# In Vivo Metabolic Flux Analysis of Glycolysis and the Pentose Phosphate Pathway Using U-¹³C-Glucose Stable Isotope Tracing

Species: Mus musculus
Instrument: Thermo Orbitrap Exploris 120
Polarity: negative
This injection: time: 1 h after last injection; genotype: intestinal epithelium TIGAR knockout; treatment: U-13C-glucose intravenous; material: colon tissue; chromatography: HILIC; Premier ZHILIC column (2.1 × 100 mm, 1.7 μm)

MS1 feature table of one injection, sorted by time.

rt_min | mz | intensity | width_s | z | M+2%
3.96 | 973.5288 | 4.8e5 | 5 | - | -
3.96 | 608.9909 | 4.1e5 | 5 | - | -
3.96 | 1020.0839 | 2.7e5 | 2 | - | -
3.96 | 307.9975 | 2.5e5 | 2 | - | -
3.97 | 74.0247 | 1.8e6 | 5 | - | -
3.97 | 387.0106 | 8.3e5 | 3 | - | -
3.97 | 403.0000 | 7.3e5 | 8 | - | -
3.97 | 265.0476 | 5.9e5 | 3 | - | -
3.97 | 427.0187 | 5.8e5 | 3 | - | -
3.97 | 410.9873 | 5.6e5 | 8 | - | -
3.97 | 492.9904 | 5.2e5 | 8 | - | -
3.97 | 551.0100 | 5.1e5 | 1 | - | -
3.97 | 1014.5305 | 5.0e5 | 2 | - | -
3.97 | 990.5238 | 4.9e5 | 2 | - | -
3.97 | 263.0126 | 2.7e5 | 2 | - | -
3.97 | 259.0911 | 2.1e6 | 4 | - | -
3.97 | 656.9964 | 1.5e6 | 8 | - | -
3.97 | 341.1089 | 6.6e5 | 8 | - | -
3.97 | 345.0154 | 6.0e5 | 7 | - | -
3.97 | 529.0697 | 5.0e5 | 3 | - | -
3.97 | 168.9894 | 2.9e5 | 15 | - | -
3.97 | 90.0277 | 2.2e5 | 6 | - | -
3.98 | 985.0082 | 1.9e6 | 5 | - | -
3.98 | 509.0216 | 6.4e5 | 6 | - | -
3.98 | 903.5075 | 4.1e5 | 2 | - | -
3.98 | 591.0246 | 2.9e5 | 4 | - | -
3.98 | 567.0063 | 1.8e6 | 8 | 1 | -
3.98 | 252.0660 | 3.8e5 | 3 | - | -
3.98 | 862.0040 | 3.7e5 | 3 | - | -
3.98 | 949.0203 | 2.2e5 | 2 | - | -
3.99 | 738.9996 | 1.9e6 | 8 | - | -
3.99 | 320.9969 | 3.7e5 | 4 | - | -
3.99 | 657.9999 | 2.7e5 | 4 | - | -
3.99 | 303.2331 | 2.0e5 | 3 | - | -
3.99 | 141.0207 | 9.7e5 | 3 | - | -
3.99 | 92.0345 | 4.0e5 | 10 | - | -
4.00 | 813.0153 | 1.1e6 | 7 | - | -
4.00 | 1026.5103 | 2.0e5 | 2 | - | -
4.00 | 201.0255 | 7.8e5 | 24 | - | -
4.00 | 914.9866 | 3.2e5 | 1 | - | -
4.00 | 1008.9699 | 2.8e5 | 2 | - | -
4.00 | 955.9876 | 2.7e5 | 2 | - | -
4.00 | 780.0010 | 2.2e5 | 2 | - | -
4.00 | 895.0181 | 6.7e5 | 7 | - | -
4.00 | 977.0211 | 5.3e5 | 4 | - | -
4.00 | 740.0028 | 4.1e5 | 7 | - | -
4.00 | 873.9849 | 3.1e5 | 2 | 2 | -
4.00 | 791.9817 | 2.9e5 | 2 | - | -
4.00 | 926.9663 | 2.7e5 | 3 | - | -
4.01 | 181.0288 | 1.8e6 | 1 | - | -
4.01 | 88.0404 | 1.5e6 | 5 | - | -
4.01 | 89.0244 | 1.3e6 | 1 | - | -
4.01 | 485.0032 | 1.1e6 | 8 | - | -
4.01 | 732.0158 | 4.5e5 | 7 | 1 | -
4.01 | 832.9835 | 3.3e5 | 2 | - | -
4.01 | 918.9793 | 2.7e5 | 4 | - | -
4.01 | 750.9802 | 3.3e5 | 2 | - | -
4.01 | 754.9735 | 3.2e5 | 4 | - | -
4.01 | 836.9762 | 3.2e5 | 4 | 1 | -
4.01 | 708.0465 | 2.1e5 | 3 | - | -
4.02 | 554.0069 | 2.5e5 | 2 | - | -
4.02 | 1000.9825 | 2.0e5 | 3 | - | -
4.02 | 764.0370 | 4.4e5 | 2 | 1 | -
4.02 | 225.9945 | 2.4e5 | 3 | - | -
4.03 | 89.0244 | 1.3e6 | 1 | - | -
4.03 | 143.9914 | 7.0e5 | 5 | - | -
4.03 | 846.0398 | 2.2e5 | 2 | - | -
4.03 | 119.0170 | 9.9e5 | 3 | - | -
4.03 | 518.0278 | 9.1e5 | 2 | 1 | -
4.03 | 600.0310 | 8.1e5 | 2 | 1 | -
4.03 | 682.0340 | 7.5e5 | 2 | 1 | -
4.03 | 495.0619 | 2.1e5 | 1 | - | -
4.04 | 436.0247 | 1.2e6 | 2 | - | -
4.04 | 354.0216 | 1.2e6 | 2 | 1 | -
4.04 | 203.0286 | 1.1e6 | 7 | 1 | -
4.04 | 272.0186 | 6.5e5 | 2 | - | -
4.04 | 235.9737 | 3.4e5 | 7 | - | -
4.04 | 208.1190 | 3.0e5 | 4 | - | -
4.04 | 787.9986 | 2.6e5 | 3 | - | -
4.04 | 649.0293 | 2.2e5 | 2 | - | -
4.04 | 546.2530 | 7.5e5 | 3 | 1 | -
4.04 | 192.9900 | 7.0e5 | 1 | - | -
4.04 | 145.9655 | 3.9e5 | 2 | - | -
4.04 | 403.0203 | 3.5e5 | 2 | - | -
4.04 | 172.9579 | 3.3e5 | 2 | - | -
4.04 | 485.0233 | 3.1e5 | 2 | - | -
4.04 | 567.0263 | 2.9e5 | 2 | - | -
4.05 | 221.0307 | 1.4e6 | 3 | 1 | -
4.05 | 85.0043 | 6.7e5 | 7 | - | -
4.05 | 116.9285 | 2.7e5 | 2 | - | -
4.05 | 255.0091 | 2.3e5 | 2 | - | -
4.05 | 623.9921 | 2.0e5 | 3 | - | -
4.05 | 148.9401 | 2.9e5 | 2 | - | -
4.05 | 178.9837 | 2.3e5 | 4 | - | -
4.05 | 89.0244 | 1.5e6 | 2 | - | -
4.05 | 192.9901 | 1.2e6 | 2 | - | -
4.05 | 119.9761 | 4.8e5 | 2 | - | -
4.05 | 146.9659 | 4.7e5 | 2 | - | -
4.05 | 450.1287 | 4.3e5 | 2 | 1 | -
4.05 | 194.9641 | 3.2e5 | 2 | - | -
4.05 | 366.0715 | 2.3e5 | 2 | - | -
4.06 | 348.0969 | 5.2e5 | 2 | 1 | -
4.06 | 142.9986 | 3.8e5 | 1 | - | -
4.06 | 174.0408 | 3.5e5 | 2 | - | -
4.06 | 705.9952 | 2.9e5 | 3 | - | -
4.06 | 266.0316 | 2.1e5 | 2 | - | -
4.06 | 239.0773 | 9.5e5 | 2 | 1 | -
4.06 | 149.0455 | 4.6e5 | 2 | - | -
4.06 | 196.9943 | 2.6e5 | 3 | - | -
4.06 | 282.0291 | 2.1e5 | 2 | - | -
4.07 | 298.1296 | 2.2e5 | 7 | - | -
4.07 | 89.0244 | 1.4e6 | 8 | - | -
4.07 | 119.9761 | 5.0e5 | 2 | - | -
4.09 | 175.0248 | 2.9e5 | 3 | - | -
4.09 | 146.9660 | 1.1e6 | 5 | - | -
4.09 | 672.9706 | 2.9e5 | 9 | 1 | 12
4.10 | 241.0929 | 3.2e5 | 6 | - | -
4.10 | 158.9391 | 3.8e5 | 4 | - | -
4.10 | 590.9675 | 2.2e5 | 8 | 1 | -
4.10 | 116.9286 | 1.5e6 | 2 | - | -
4.10 | 154.9474 | 7.4e5 | 5 | - | -
4.10 | 173.0091 | 6.1e5 | 3 | - | -
4.11 | 143.9914 | 3.7e5 | 2 | - | -
4.11 | 378.1042 | 3.6e5 | 3 | 1 | -
4.11 | 158.9391 | 3.9e5 | 1 | - | -
4.12 | 165.0404 | 2.3e5 | 6 | - | -
4.12 | 134.0472 | 2.2e5 | 2 | - | -
4.12 | 242.0799 | 2.1e5 | 3 | - | -
4.12 | 116.9286 | 2.0e6 | 1 | - | -
4.12 | 142.9986 | 1.1e6 | 3 | - | -
4.13 | 173.0091 | 8.7e5 | 3 | - | -
4.13 | 220.0075 | 5.8e5 | 9 | - | -
4.13 | 236.9528 | 2.5e5 | 5 | - | -
4.13 | 154.9474 | 9.5e5 | 8 | - | -
4.13 | 175.0248 | 5.4e5 | 2 | - | -
4.14 | 232.9247 | 4.2e5 | 8 | - | -
4.14 | 158.9391 | 4.2e5 | 5 | - | -
4.14 | 116.9725 | 3.5e5 | 4 | - | -
4.14 | 172.9579 | 6.5e5 | 9 | - | -
4.15 | 194.9058 | 1.2e6 | 5 | - | -
4.15 | 142.9986 | 9.7e5 | 1 | - | -
4.15 | 117.9287 | 2.9e5 | 7 | - | -
4.15 | 196.9943 | 2.4e5 | 7 | - | -
4.16 | 272.8832 | 2.4e5 | 4 | - | -
4.16 | 198.0496 | 4.1e5 | 2 | 1 | -
4.16 | 116.0466 | 3.8e5 | 2 | 1 | -
4.18 | 146.9660 | 6.6e5 | 2 | - | -
4.18 | 290.9450 | 4.3e5 | 5 | 1 | -
4.18 | 115.0037 | 3.7e5 | 3 | - | -
4.20 | 142.9986 | 1.3e6 | 2 | - | -
4.20 | 191.0197 | 5.4e5 | 3 | - | -
4.20 | 71.0139 | 4.0e5 | 6 | - | -
4.20 | 259.0129 | 1.7e6 | 8 | 1 | 2
4.20 | 234.9758 | 2.6e5 | 18 | - | -
4.21 | 72.9931 | 4.7e5 | 2 | - | -
4.21 | 101.0244 | 2.7e5 | 2 | - | -
4.21 | 124.0074 | 9.2e5 | 7 | - | -
4.21 | 327.1029 | 3.4e5 | 2 | 1 | -
4.22 | 89.0244 | 1.6e6 | 2 | - | -
4.22 | 112.0517 | 1.3e6 | 10 | 1 | -
4.22 | 74.0247 | 7.3e5 | 1 | - | -
4.22 | 209.0303 | 4.3e5 | 5 | - | -
4.22 | 324.0929 | 4.0e5 | 2 | - | -
4.22 | 92.0345 | 2.7e5 | 7 | - | -
4.22 | 134.0472 | 2.4e5 | 8 | - | -
4.22 | 173.0091 | 1.1e6 | 4 | - | -
4.22 | 72.9931 | 5.4e5 | 1 | - | -
4.22 | 103.0037 | 2.4e5 | 3 | - | -
4.22 | 181.0482 | 2.4e5 | 2 | - | -
4.23 | 118.0510 | 1.8e6 | 5 | 1 | -
4.23 | 75.0088 | 1.3e6 | 3 | 1 | -
4.23 | 165.0404 | 7.1e5 | 4 | - | -
4.23 | 209.1547 | 3.0e5 | 10 | - | -
4.24 | 115.0037 | 1.9e6 | 2 | - | -
4.24 | 228.0643 | 5.0e5 | 2 | 1 | -
4.24 | 117.0194 | 2.4e5 | 6 | - | -
4.24 | 156.9909 | 2.1e5 | 14 | - | -
4.25 | 124.0074 | 8.3e5 | 2 | - | -
4.25 | 101.0244 | 4.1e5 | 2 | - | -
4.25 | 181.0482 | 2.2e5 | 2 | - | -
4.25 | 87.0087 | 5.3e5 | 3 | - | -
4.26 | 179.0561 | 2.1e6 | 2 | - | -
4.27 | 156.0278 | 3.8e5 | 1 | - | -
4.27 | 116.9286 | 1.0e6 | 4 | - | -
4.27 | 195.0510 | 5.4e5 | 1 | - | -
4.27 | 116.0070 | 3.1e5 | 2 | - | -
4.27 | 275.0409 | 2.5e5 | 2 | 1 | -
4.28 | 226.9964 | 9.7e5 | 9 | 1 | 30
4.28 | 145.0619 | 9.5e5 | 1 | - | -
4.28 | 156.0279 | 6.5e5 | 2 | - | -
4.28 | 239.0773 | 5.8e5 | 4 | 1 | -
4.28 | 215.0328 | 4.4e5 | 2 | - | -
4.28 | 133.0143 | 4.0e5 | 5 | - | -
4.28 | 113.0244 | 3.9e5 | 2 | - | -
4.28 | 191.0197 | 6.2e5 | 5 | - | -
4.28 | 161.0455 | 3.0e5 | 3 | - | -
4.28 | 173.0092 | 2.1e6 | 4 | 1 | -
4.28 | 89.0244 | 1.3e6 | 5 | - | -
4.28 | 99.0088 | 8.2e5 | 11 | - | -
4.28 | 208.9858 | 4.3e5 | 5 | - | -
